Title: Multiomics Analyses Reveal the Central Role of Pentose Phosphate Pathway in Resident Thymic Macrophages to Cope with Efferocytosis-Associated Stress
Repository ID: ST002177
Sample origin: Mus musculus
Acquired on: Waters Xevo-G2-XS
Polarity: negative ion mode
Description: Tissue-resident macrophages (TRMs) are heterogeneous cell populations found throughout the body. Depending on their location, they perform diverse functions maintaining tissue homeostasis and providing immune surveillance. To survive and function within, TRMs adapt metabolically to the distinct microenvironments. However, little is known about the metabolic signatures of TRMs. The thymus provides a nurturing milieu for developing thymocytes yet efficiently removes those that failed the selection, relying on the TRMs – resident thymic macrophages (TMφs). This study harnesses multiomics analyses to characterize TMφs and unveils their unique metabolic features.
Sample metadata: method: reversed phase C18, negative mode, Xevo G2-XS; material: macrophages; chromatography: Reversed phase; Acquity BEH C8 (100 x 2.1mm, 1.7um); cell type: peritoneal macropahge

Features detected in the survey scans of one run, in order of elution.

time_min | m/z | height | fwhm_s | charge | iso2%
0.37 | 176.843 | 2.0e3 | 34 | - | -
0.53 | 118.993 | 1.4e3 | 7 | - | -
0.67 | 191.019 | 3.8e4 | 5 | - | -
0.73 | 291.083 | 8.0e4 | 3 | - | -
0.87 | 612.797 | 2.1e5 | 6 | - | -
0.87 | 824.726 | 1.5e5 | 6 | - | -
0.87 | 930.689 | 1.2e5 | 5 | - | -
0.87 | 546.826 | 1.2e5 | 6 | - | -
0.87 | 367.882 | 5.7e4 | 5 | - | -
0.87 | 480.854 | 5.0e4 | 6 | - | -
0.87 | 652.790 | 4.2e4 | 5 | - | -
0.88 | 400.868 | 5.2e5 | 6 | - | -
0.88 | 334.896 | 2.7e5 | 6 | - | -
0.88 | 162.960 | 2.1e5 | 7 | - | -
0.88 | 268.925 | 1.6e5 | 7 | - | -
0.88 | 440.860 | 1.6e5 | 6 | - | -
0.88 | 228.932 | 1.6e5 | 7 | - | -
0.88 | 506.833 | 9.1e4 | 6 | - | -
0.99 | 194.951 | 2.0e3 | 8 | - | -
1.05 | 95.980 | 1.4e3 | 8 | - | -
1.10 | 96.977 | 1.5e3 | 63 | - | -
1.12 | 254.919 | 1.6e3 | 56 | - | -
1.17 | 194.951 | 1.7e3 | 28 | - | -
1.21 | 272.883 | 1.4e3 | 8 | - | -
1.21 | 196.903 | 1.2e3 | 10 | - | -
1.23 | 99.925 | 1.4e3 | 16 | - | -
1.33 | 250.947 | 2.2e3 | 88 | - | -
1.38 | 172.961 | 6.8e3 | 141 | - | -
1.45 | 267.072 | 6.9e3 | 4 | - | -
1.50 | 196.905 | 1.4e3 | 28 | - | -
1.55 | 272.882 | 1.5e3 | 11 | - | -
1.56 | 272.885 | 1.6e3 | 15 | - | -
1.58 | 232.935 | 2.3e3 | 64 | - | -
1.69 | 194.952 | 1.8e3 | 15 | - | -
1.71 | 99.926 | 1.4e3 | 23 | - | -
1.81 | 272.882 | 1.6e3 | 13 | - | -
2.03 | 95.980 | 1.6e3 | 52 | - | -
2.08 | 259.119 | 3.2e3 | 4 | - | -
2.11 | 277.130 | 4.4e3 | 4 | - | -
2.19 | 317.160 | 3.4e3 | 5 | - | -
2.24 | 154.959 | 5.7e3 | 139 | - | -
2.28 | 171.102 | 5.4e3 | 4 | - | -
2.31 | 194.906 | 2.5e4 | 60 | - | -
2.33 | 177.903 | 3.1e3 | 120 | - | -
2.38 | 196.905 | 1.6e3 | 8 | - | -
2.41 | 99.926 | 1.9e3 | 18 | - | -
2.43 | 95.980 | 1.6e3 | 9 | - | -
2.48 | 195.906 | 3.2e3 | 55 | - | -
2.58 | 99.926 | 1.8e3 | 8 | - | -
2.64 | 180.840 | 2.3e3 | 102 | - | -
2.76 | 116.929 | 1.3e4 | 76 | - | -
2.83 | 149.995 | 2.0e3 | 13 | - | -
2.86 | 180.839 | 2.8e3 | 14 | - | -
2.86 | 171.139 | 2.7e3 | 7 | - | -
2.86 | 95.980 | 2.2e3 | 13 | - | -
2.86 | 96.978 | 2.2e3 | 13 | - | -
2.87 | 157.124 | 1.3e5 | 6 | - | -
2.98 | 146.966 | 2.7e3 | 12 | - | -
3.02 | 178.842 | 7.3e3 | 105 | - | -
3.02 | 176.843 | 4.3e3 | 75 | - | -
3.04 | 171.139 | 1.1e5 | 5 | - | -
3.14 | 96.977 | 2.1e3 | 6 | - | -
3.19 | 180.840 | 2.6e3 | 10 | - | -
3.19 | 95.981 | 2.3e3 | 10 | - | -
3.20 | 185.154 | 2.2e4 | 4 | - | -
3.20 | 271.227 | 3.1e3 | 5 | - | -
3.27 | 146.966 | 5.5e3 | 14 | - | -
3.37 | 199.170 | 2.1e5 | 4 | - | -
3.42 | 269.212 | 5.7e3 | 14 | - | -
3.49 | 180.840 | 2.9e3 | 13 | - | -
3.52 | 225.186 | 3.4e4 | 4 | - | -
3.54 | 213.186 | 3.6e4 | 5 | - | -
3.68 | 176.843 | 4.0e3 | 21 | - | -
3.70 | 227.201 | 1.1e6 | 3 | 1 | -
3.72 | 297.243 | 9.0e3 | 14 | - | -
3.77 | 256.236 | 6.1e3 | 5 | - | -
3.82 | 265.148 | 1.9e6 | 4 | - | -
3.82 | 297.152 | 2.3e5 | 7 | 1 | -
3.87 | 253.216 | 3.4e5 | 5 | 1 | -
3.90 | 241.217 | 4.6e5 | 4 | - | -
3.97 | 311.168 | 7.4e5 | 6 | 1 | -
3.97 | 279.232 | 1.3e5 | 4 | - | -
3.97 | 281.247 | 1.2e4 | 8 | - | -
4.02 | 146.966 | 1.2e4 | 45 | - | -
4.08 | 256.237 | 3.7e6 | 4 | 1 | -
4.08 | 255.359 | 8.3e5 | 4 | - | -
4.14 | 325.183 | 8.7e5 | 7 | 1 | -
4.22 | 281.248 | 7.2e5 | 5 | 1 | -
4.27 | 524.297 | 4.9e4 | 4 | - | -
4.30 | 339.199 | 6.5e5 | 5 | - | -
4.32 | 269.248 | 1.6e6 | 5 | 1 | -
4.40 | 283.263 | 2.3e5 | 7 | - | -
4.45 | 265.147 | 1.1e4 | 8 | - | -
4.53 | 284.268 | 4.5e6 | 5 | - | -
4.65 | 295.263 | 4.9e4 | 4 | - | -
4.68 | 146.966 | 1.3e4 | 15 | - | -
4.71 | 256.236 | 8.0e3 | 6 | - | -
4.80 | 352.358 | 1.1e4 | 17 | - | -
4.84 | 297.279 | 1.6e5 | 7 | 1 | -
5.01 | 94.981 | 9.1e4 | 35 | - | -
5.01 | 377.272 | 4.6e4 | 9 | - | -
5.03 | 331.266 | 1.1e6 | 32 | 1 | 6
5.03 | 313.256 | 1.4e4 | 22 | - | -
5.11 | 205.160 | 3.2e6 | 3 | - | -
5.11 | 311.295 | 2.0e5 | 5 | - | -
5.19 | 339.199 | 4.4e4 | 12 | - | -
5.21 | 750.538 | 5.7e4 | 9 | - | -
5.21 | 325.183 | 5.6e4 | 18 | - | -
5.23 | 722.510 | 2.3e5 | 13 | 1 | -
5.23 | 748.523 | 7.1e4 | 11 | - | -
5.26 | 883.531 | 1.1e6 | 4 | - | -
5.36 | 885.549 | 5.0e6 | 5 | 1 | 11
5.39 | 747.515 | 6.6e5 | 4 | 1 | -
5.41 | 888.562 | 1.0e5 | 5 | - | -
5.46 | 723.514 | 4.4e4 | 6 | - | -
5.61 | 867.549 | 2.9e4 | 15 | 1 | -
5.63 | 871.579 | 2.0e4 | 14 | - | -
5.69 | 585.351 | 1.4e4 | 7 | - | -
5.72 | 149.994 | 5.8e4 | 41 | - | -
5.84 | 761.551 | 2.5e4 | 8 | - | -
5.92 | 265.147 | 1.8e5 | 56 | 1 | -
5.92 | 135.971 | 1.4e5 | 41 | - | -
5.92 | 734.533 | 4.7e4 | 10 | 1 | 36
5.92 | 293.178 | 3.5e4 | 30 | - | -
5.94 | 325.183 | 6.6e4 | 36 | - | -
5.94 | 311.168 | 5.2e4 | 37 | - | -
5.94 | 339.199 | 4.1e4 | 33 | - | -
5.94 | 178.842 | 2.4e4 | 35 | - | -
5.94 | 118.924 | 1.8e4 | 38 | - | -
5.94 | 176.843 | 1.5e4 | 29 | - | -
6.12 | 821.495 | 5.7e4 | 7 | 1 | -
6.17 | 134.895 | 1.7e4 | 22 | - | -
6.17 | 180.840 | 8.6e3 | 14 | - | -
6.24 | 795.589 | 1.4e5 | 3 | 1 | -
6.24 | 753.548 | 1.2e5 | 3 | - | -
6.31 | 162.960 | 1.3e4 | 5 | - | -
6.31 | 135.971 | 1.2e4 | 10 | - | -
6.35 | 227.201 | 2.5e4 | 3 | - | -
6.35 | 146.966 | 1.9e4 | 22 | - | -
6.41 | 241.216 | 5.1e3 | 4 | - | -
6.41 | 194.905 | 3.1e3 | 5 | - | -
6.50 | 180.840 | 3.1e3 | 63 | - | -
6.50 | 95.980 | 2.6e3 | 54 | - | -
6.54 | 172.961 | 5.6e3 | 13 | - | -
6.67 | 118.009 | 3.5e3 | 26 | - | -
6.67 | 96.977 | 2.7e3 | 42 | - | -
6.79 | 254.919 | 3.3e3 | 55 | - | -
6.87 | 194.952 | 3.4e3 | 41 | - | -
7.05 | 162.960 | 2.7e3 | 83 | - | -
7.10 | 99.926 | 2.2e3 | 40 | - | -
7.35 | 196.904 | 2.3e3 | 43 | - | -
7.43 | 272.883 | 2.4e3 | 56 | - | -
7.47 | 254.919 | 1.9e3 | 12 | - | -
7.75 | 254.919 | 1.8e3 | 10 | - | -
7.80 | 254.920 | 1.7e3 | 35 | - | -
7.83 | 146.966 | 1.9e3 | 19 | - | -
8.18 | 118.993 | 1.3e3 | 23 | - | -
8.33 | 272.881 | 1.5e3 | 11 | - | -
8.46 | 254.918 | 1.5e3 | 16 | - | -
8.49 | 194.951 | 1.8e3 | 8 | - | -
8.86 | 254.919 | 1.6e3 | 19 | - | -
